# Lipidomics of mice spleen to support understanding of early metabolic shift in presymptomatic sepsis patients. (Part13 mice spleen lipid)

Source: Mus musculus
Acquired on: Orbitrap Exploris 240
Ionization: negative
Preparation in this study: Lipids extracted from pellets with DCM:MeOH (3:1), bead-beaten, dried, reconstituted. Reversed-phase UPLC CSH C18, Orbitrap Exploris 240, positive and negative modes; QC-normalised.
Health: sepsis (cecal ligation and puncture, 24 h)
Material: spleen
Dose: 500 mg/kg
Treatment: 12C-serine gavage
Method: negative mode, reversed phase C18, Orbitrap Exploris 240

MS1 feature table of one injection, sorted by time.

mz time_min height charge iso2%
1025.203 9.53 1.5e5 - -
1004.138 9.53 1.5e5 - -
365.884 9.53 1.4e5 - -
323.997 9.53 1.3e5 - -
947.180 9.55 3.1e5 1 34
933.215 9.55 2.6e5 1 88
977.170 9.55 2.6e5 - -
1032.121 9.55 2.6e5 1 -
890.197 9.55 2.2e5 - -
960.078 9.55 2.1e5 - -
1030.116 9.55 2.1e5 1 -
863.162 9.55 1.8e5 - -
728.523 9.55 1.6e5 - -
1021.199 9.57 8.9e5 1 79
945.182 9.57 7.5e5 - -
970.202 9.57 4.0e5 1 67
962.079 9.57 3.8e5 1 62
996.095 9.57 3.1e5 1 -
889.196 9.57 2.5e5 - -
864.163 9.57 1.8e5 1 39
943.184 9.58 6.1e5 1 -
921.150 9.58 4.3e5 1 64
891.192 9.58 2.2e5 1 -
998.093 9.59 3.4e5 1 45
875.145 9.59 2.6e5 - -
876.145 9.59 2.3e5 1 49
979.172 9.59 1.9e5 - -
961.082 9.59 1.8e5 - -
946.182 9.60 4.8e5 - -
760.528 9.60 2.6e5 1 -
827.628 9.60 2.5e5 1 21
978.173 9.60 1.8e5 - -
802.127 9.60 1.4e5 - -
1048.013 9.60 1.3e5 1 58
774.544 9.63 8.6e5 1 -
801.126 9.63 2.2e5 - -
982.225 9.63 1.9e5 1 51
595.099 9.63 1.7e5 1 -
981.224 9.63 1.6e5 - -
1096.220 9.63 1.6e5 1 52
1095.219 9.63 1.4e5 - -
239.949 9.67 6.6e5 - -
225.897 9.67 6.0e5 - -
352.853 9.67 3.2e5 - -
231.918 9.67 2.3e5 - -
313.968 9.67 2.1e5 - -
241.946 9.67 2.1e5 - -
227.894 9.67 1.9e5 - -
205.988 9.67 1.9e5 - -
1080.142 9.67 1.7e5 1 70
1050.152 9.67 1.6e5 - -
1042.121 9.67 1.5e5 - -
764.522 9.67 1.3e5 1 -
697.346 9.69 2.5e5 1 94
661.369 9.70 9.5e5 - -
663.367 9.70 6.4e5 1 21
494.106 9.70 1.7e5 1 -
834.527 9.70 1.6e5 - -
653.477 9.70 1.4e5 - -
671.398 9.71 8.1e5 - -
681.427 9.71 4.4e5 - -
810.526 9.71 2.0e5 - -
662.372 9.73 4.0e5 - -
652.473 9.73 3.2e5 - -
595.487 9.73 1.6e5 1 -
872.498 9.73 1.5e5 1 -
536.504 9.73 1.3e5 - -
672.401 9.74 3.6e5 - -
673.396 9.74 2.8e5 1 -
682.430 9.74 1.7e5 - -
814.597 9.75 1.7e5 - -
308.908 9.75 1.4e5 - -
878.215 9.75 1.4e5 - -
745.138 9.75 1.3e5 1 -
1085.128 9.76 7.4e5 1 102
461.116 9.76 3.0e5 - -
776.552 9.76 1.9e5 1 -
491.359 9.76 1.6e5 1 -
858.526 9.77 8.2e5 1 -
984.548 9.77 4.9e5 1 -
1013.088 9.77 3.2e5 1 108
894.155 9.77 2.8e5 - -
921.500 9.77 2.6e5 1 -
988.484 9.77 2.6e5 1 -
926.513 9.77 2.3e5 1 25
912.549 9.77 1.4e5 - -
922.578 9.78 9.2e5 1 18
844.562 9.78 3.3e5 1 -
743.138 9.78 2.0e5 1 -
906.555 9.78 1.8e5 1 -
877.214 9.78 1.3e5 - -
1052.535 9.79 2.6e5 1 29
593.122 9.79 2.4e5 1 33
990.566 9.79 2.2e5 1 -
920.497 9.81 4.9e5 - -
895.153 9.81 2.5e5 1 41
995.075 9.81 2.0e5 - -
998.076 9.81 1.8e5 - -
507.121 9.81 1.4e5 1 -
848.498 9.81 1.4e5 1 -
